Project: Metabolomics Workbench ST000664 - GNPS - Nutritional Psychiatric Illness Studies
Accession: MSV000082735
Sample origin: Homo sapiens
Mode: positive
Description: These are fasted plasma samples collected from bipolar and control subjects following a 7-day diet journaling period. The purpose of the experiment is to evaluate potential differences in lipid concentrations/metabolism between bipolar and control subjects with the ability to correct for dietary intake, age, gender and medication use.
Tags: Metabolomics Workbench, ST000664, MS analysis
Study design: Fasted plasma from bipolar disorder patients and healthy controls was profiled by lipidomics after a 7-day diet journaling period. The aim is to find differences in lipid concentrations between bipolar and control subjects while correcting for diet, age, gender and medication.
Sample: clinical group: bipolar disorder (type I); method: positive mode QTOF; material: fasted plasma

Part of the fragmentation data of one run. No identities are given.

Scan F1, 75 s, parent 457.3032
457.3011 100
59.0622 21
399.2563 15
396.9854 14
314.9817 5
337.1990 2
359.9594 2
314.9981 2
421.3494 1
396.9132 1
293.0052 1
113.1321 1
422.3248 1

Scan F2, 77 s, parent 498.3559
399.2509 100
299.1677 31
498.3572 31
372.9803 12
199.0667 8
481.3733 5
463.3541 4
457.2468 4
299.1445 4
304.2233 3
100.1101 3

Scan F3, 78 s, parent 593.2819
195.0350 100
593.2823 88
399.2603 12
116.9685 12
390.9775 9
494.3321 6
533.3163 6
473.2294 5
472.9904 5
533.2633 4
533.2379 3

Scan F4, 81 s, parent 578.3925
520.3374 100
184.0735 14
578.3949 11
502.3288 7
451.1649 5

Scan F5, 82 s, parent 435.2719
305.1422 100
193.0132 85
435.2759 23
314.9847 13
323.1502 12
195.0320 12
343.2300 12
375.0226 10
211.0272 9
418.3337 4
231.1509 4
314.9979 4
305.1691 4
256.9794 3

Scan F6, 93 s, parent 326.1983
267.1624 100
326.2004 38
285.1785 16
309.2265 15
309.2590 8
285.1655 8
309.2877 8
309.2424 6
181.0173 5
309.1848 5
308.2653 5
291.1410 5
100.1136 5
308.2323 4

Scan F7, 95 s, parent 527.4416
527.4429 100
59.0629 23
510.4131 6
327.2040 5
333.3164 4
386.2872 3
518.3411 3
328.2125 3
133.0851 3
386.2761 2
509.2825 2
217.0234 2
478.3235 2
328.2451 2

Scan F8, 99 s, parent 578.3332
578.3313 100
520.3383 25
518.3242 23
104.1083 10
459.2521 6
462.2945 4
221.0117 3
184.0720 3
519.2651 3
501.2336 3
478.3215 2
526.3062 2
560.3036 2
266.0690 2

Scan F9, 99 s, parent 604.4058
546.3557 100
184.0740 11
528.3423 4
587.4132 4

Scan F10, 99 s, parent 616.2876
616.2859 100
518.3233 87
534.2916 76
557.1650 60
513.1846 56
459.2541 34
475.2178 22
581.4165 12
519.3204 9
433.2881 8
104.1100 8
599.4272 8
556.2744 8
304.0220 7

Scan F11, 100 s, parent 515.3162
515.3140 100
104.1076 17
478.3199 16
478.3451 9
485.7826 8
431.1806 6
496.3445 6
162.9442 5
419.2009 5
419.2518 4
313.2803 4
475.2157 4
478.2480 4
192.9611 3

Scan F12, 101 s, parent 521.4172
462.2554 100
521.4158 49
184.0731 48
185.0793 26
461.2640 21
503.4149 16
104.1086 14
519.6933 13
461.2459 12
391.3575 11
313.2777 11
519.3169 9
459.2670 8
504.3099 7
